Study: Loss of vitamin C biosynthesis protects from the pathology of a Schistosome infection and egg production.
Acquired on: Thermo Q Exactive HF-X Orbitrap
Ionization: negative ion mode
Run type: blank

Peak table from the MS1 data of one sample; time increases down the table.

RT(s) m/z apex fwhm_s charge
440 215.028 9.7e5 14 -
440 112.016 3.0e5 14 -
440 176.010 2.0e5 9 -
440 215.055 1.7e5 16 -
440 121.039 1.6e5 52 -
440 89.040 1.2e5 17 -
440 144.030 8.6e4 16 -
441 191.067 5.7e5 7 -
441 253.915 2.9e5 10 -
441 316.117 2.0e5 9 -
441 92.930 1.6e5 31 -
441 255.310 1.6e5 9 -
441 546.172 1.4e5 25 -
441 300.491 1.4e5 36 -
441 100.004 1.2e5 23 -
441 141.048 1.1e5 26 -
441 77.825 7.3e4 30 -
442 182.049 1.2e6 10 1
442 85.029 8.7e5 30 -
442 573.115 6.0e5 11 -
442 149.045 4.9e5 30 -
442 306.100 3.5e5 10 -
442 200.054 2.4e5 9 -
442 251.918 2.1e5 8 -
442 292.072 1.6e5 7 -
442 87.010 1.2e5 34 -
443 298.114 7.9e5 9 -
443 131.035 7.0e5 28 -
443 217.024 5.6e5 32 -
443 242.080 4.4e5 13 -
443 221.067 4.1e5 30 -
443 268.104 4.0e5 9 -
443 150.887 2.9e5 22 -
443 300.749 2.6e5 46 -
443 177.040 2.3e5 19 -
443 425.064 2.1e5 16 -
443 120.035 1.8e5 24 -
443 218.040 1.7e5 14 -
443 307.084 1.6e5 23 -
443 283.353 1.1e5 31 -
443 170.044 1.0e5 13 -
443 259.040 1.0e5 7 -
445 215.092 1.4e6 20 1
445 72.993 6.1e5 14 -
445 95.014 4.3e5 15 -
445 165.040 3.3e5 8 -
445 215.016 1.9e5 19 -
445 83.014 1.7e5 16 -
445 119.011 1.7e5 15 -
445 208.845 1.3e5 43 -
445 283.176 1.0e5 47 -
446 74.025 6.0e5 24 -
446 72.009 2.8e5 13 -
446 181.060 2.5e5 13 -
446 215.011 1.9e5 23 -
446 215.022 1.9e5 10 -
446 574.118 1.6e5 8 -
446 403.082 1.2e5 26 -
446 204.056 9.6e4 7 -
447 555.154 3.7e5 14 -
447 125.024 2.7e5 28 -
447 554.157 2.2e5 11 -
447 367.236 1.5e5 24 -
447 241.029 1.5e5 13 -
447 89.009 1.2e5 16 -
447 141.019 1.1e5 10 -
447 181.072 9.7e4 8 -
447 140.986 9.4e4 15 -
447 134.943 9.0e4 11 -
447 113.002 8.9e4 10 -
448 165.015 7.0e5 6 -
448 99.009 4.4e5 23 -
448 101.026 1.7e5 10 -
448 121.039 1.7e5 13 -
448 77.040 1.7e5 20 -
448 71.015 9.0e4 6 -
449 218.078 2.5e5 11 -
449 181.966 1.3e5 10 -
449 102.064 7.5e4 7 -
450 124.007 1.3e6 10 -
450 155.037 1.1e5 5 -
450 159.030 1.1e5 23 -
451 165.015 1.4e6 9 -
451 215.044 1.2e5 8 -
451 258.982 9.4e4 9 -
451 176.981 8.9e4 10 -
451 126.003 8.0e4 6 -
453 325.125 8.1e5 10 -
453 231.099 7.2e5 15 -
453 121.004 5.2e5 22 -
453 178.072 2.7e5 22 -
453 165.010 1.8e5 22 -
453 124.009 9.9e4 9 -
453 137.036 7.9e4 15 -
454 116.035 3.3e5 24 -
454 172.036 1.7e5 12 -
454 197.958 1.5e5 7 -
455 108.902 1.2e6 32 -
455 262.976 3.0e5 16 -
455 252.942 2.7e5 8 -
